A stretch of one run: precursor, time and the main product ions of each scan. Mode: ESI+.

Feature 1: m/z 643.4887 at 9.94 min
DOMINANT (>30%):
643.491
INTERMEDIATE (5-30%):
641.473,584.423,578.515,576.505,444.351,443.349,184.889
MINOR (<5%):
587.550,200.953

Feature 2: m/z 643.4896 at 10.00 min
DOMINANT (>30%):
643.491,578.511
INTERMEDIATE (5-30%):
641.477,579.510,576.495
MINOR (<5%):
640.472,580.514,443.350,355.260,162.055

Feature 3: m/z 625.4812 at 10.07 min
DOMINANT (>30%):
622.029
INTERMEDIATE (5-30%):
625.479,623.462,623.032,540.005
MINOR (<5%):
477.989,393.970

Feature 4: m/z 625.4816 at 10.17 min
DOMINANT (>30%):
625.479,622.029
INTERMEDIATE (5-30%):
623.466,623.031,558.017,540.004,477.991,475.995
MINOR (<5%):
393.969,332.231,261.147

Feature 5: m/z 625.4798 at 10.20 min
DOMINANT (>30%):
625.481,622.029
INTERMEDIATE (5-30%):
623.467,623.033,540.005,477.989,475.995,332.233,261.146
MINOR (<5%):
558.017,393.971

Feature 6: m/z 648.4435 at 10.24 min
DOMINANT (>30%):
648.441,646.509,645.507,592.526,590.511
INTERMEDIATE (5-30%):
617.445,593.532,591.513,457.368

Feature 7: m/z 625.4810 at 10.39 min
DOMINANT (>30%):
625.480,622.029
INTERMEDIATE (5-30%):
623.463,623.030,540.007,477.990
MINOR (<5%):
558.015

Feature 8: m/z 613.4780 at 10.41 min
DOMINANT (>30%):
613.478,370.230,317.209
INTERMEDIATE (5-30%):
611.461,548.502,371.237,356.222,318.211,287.195,216.922
MINOR (<5%):
319.245,226.950

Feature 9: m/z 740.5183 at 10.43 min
DOMINANT (>30%):
740.519
INTERMEDIATE (5-30%):
461.287,460.279
MINOR (<5%):
738.551,737.546,737.482,737.221,701.530,674.488,673.484,606.510,605.528,604.531,419.250

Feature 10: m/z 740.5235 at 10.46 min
DOMINANT (>30%):
740.521
INTERMEDIATE (5-30%):
738.564,737.543,737.224,720.552,667.492,606.508,461.281,460.281,436.285
MINOR (<5%):
701.522,700.503,462.282,387.253

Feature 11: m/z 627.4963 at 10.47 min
DOMINANT (>30%):
627.494,625.480
INTERMEDIATE (5-30%):
625.396,624.034
MINOR (<5%):
624.467,499.376

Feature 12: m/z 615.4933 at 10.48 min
DOMINANT (>30%):
615.495
INTERMEDIATE (5-30%):
613.472,612.458,548.499,333.242,332.295,323.254,321.241,319.227
MINOR (<5%):
560.510,370.233,356.216,334.239,133.022

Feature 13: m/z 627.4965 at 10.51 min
DOMINANT (>30%):
627.495,625.481
INTERMEDIATE (5-30%):
560.503
MINOR (<5%):
624.028,561.506,331.223

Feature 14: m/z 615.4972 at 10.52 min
DOMINANT (>30%):
615.496
INTERMEDIATE (5-30%):
613.480,560.503,323.257,321.241,319.227
MINOR (<5%):
613.415,357.280,334.245,333.240,332.296,324.256,322.246,320.229

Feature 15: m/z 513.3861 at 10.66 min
DOMINANT (>30%):
513.387,147.039
INTERMEDIATE (5-30%):
411.333,283.267,256.269,148.044
MINOR (<5%):
90.978

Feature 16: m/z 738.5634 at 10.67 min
DOMINANT (>30%):
738.565
INTERMEDIATE (5-30%):
736.164,735.839,735.495
MINOR (<5%):
736.987,736.494,664.543,608.470,607.535,514.387,513.395,454.300,215.149

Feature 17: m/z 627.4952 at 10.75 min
DOMINANT (>30%):
627.496,625.481
INTERMEDIATE (5-30%):
625.395,624.031
MINOR (<5%):
562.527,355.065

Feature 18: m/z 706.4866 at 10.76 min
DOMINANT (>30%):
706.482
INTERMEDIATE (5-30%):
704.520,703.517,675.494
MINOR (<5%):
704.216,703.705,663.698,653.513,574.512,409.262,282.050

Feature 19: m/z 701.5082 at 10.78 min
DOMINANT (>30%):
701.506
INTERMEDIATE (5-30%):
627.495,563.520,562.518,419.256,327.231
MINOR (<5%):
698.460,628.509,525.862,496.332,420.258,409.769,409.265,117.092

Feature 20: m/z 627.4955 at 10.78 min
DOMINANT (>30%):
627.496,625.484,562.520
INTERMEDIATE (5-30%):
625.389,624.030,563.529,226.951
MINOR (<5%):
357.296,356.290,355.067,281.051,209.120

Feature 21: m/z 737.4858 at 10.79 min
DOMINANT (>30%):
702.509,701.507,679.527
INTERMEDIATE (5-30%):
735.504,703.507,681.542,680.534,677.497,676.497,675.496,562.512,419.261,387.251,80.946

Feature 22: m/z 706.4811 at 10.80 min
DOMINANT (>30%):
706.482
INTERMEDIATE (5-30%):
703.515,663.455,607.388,551.328,495.271
MINOR (<5%):
703.709,703.456,664.464,608.395,552.335,496.268

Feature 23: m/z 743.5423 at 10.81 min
DOMINANT (>30%):
743.543,702.514,701.510,461.288,387.249,277.218
INTERMEDIATE (5-30%):
703.506,670.508,669.501,419.250,388.252,343.262,313.216,309.244

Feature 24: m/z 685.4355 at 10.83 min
DOMINANT (>30%):
685.435

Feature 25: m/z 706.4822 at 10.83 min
DOMINANT (>30%):
706.481,607.391,551.327
INTERMEDIATE (5-30%):
703.513,664.461,663.452,608.394,552.327,496.275,495.266,439.206
MINOR (<5%):
704.511,553.337,419.254

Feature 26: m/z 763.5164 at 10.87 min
DOMINANT (>30%):
101.072
INTERMEDIATE (5-30%):
744.229,707.167,706.822,706.483,703.513,702.507,701.509,226.953,216.924
MINOR (<5%):
706.146

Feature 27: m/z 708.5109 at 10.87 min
DOMINANT (>30%):
706.818,706.482,706.146
INTERMEDIATE (5-30%):
663.454,607.395,551.329,495.273
MINOR (<5%):
664.454,552.333

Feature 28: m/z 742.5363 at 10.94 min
DOMINANT (>30%):
742.536
INTERMEDIATE (5-30%):
461.284,460.280
MINOR (<5%):
740.840,740.509,740.175,739.984,701.525,671.521,610.489,609.488,462.290,387.251,313.217

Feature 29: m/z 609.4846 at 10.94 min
DOMINANT (>30%):
609.483,316.238
INTERMEDIATE (5-30%):
607.465,348.229,317.239
MINOR (<5%):
283.271

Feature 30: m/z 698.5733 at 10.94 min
DOMINANT (>30%):
417.319,416.317,341.283,323.274
INTERMEDIATE (5-30%):
695.532,695.468,342.287,324.275,280.188,205.160,189.165,177.126,163.148,76.041

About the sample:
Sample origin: Homo sapiens
Acquired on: maXis
Preparation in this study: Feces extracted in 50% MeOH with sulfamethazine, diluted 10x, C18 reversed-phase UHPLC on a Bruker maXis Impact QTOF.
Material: feces
Treatment: no buffer
Clinical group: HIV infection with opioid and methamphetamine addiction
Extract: 50% methanol
Method: C18 RP-UHPLC, Bruker maXis Impact
Data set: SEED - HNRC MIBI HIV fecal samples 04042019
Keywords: CMI, SEED, HIV, fecal, Human
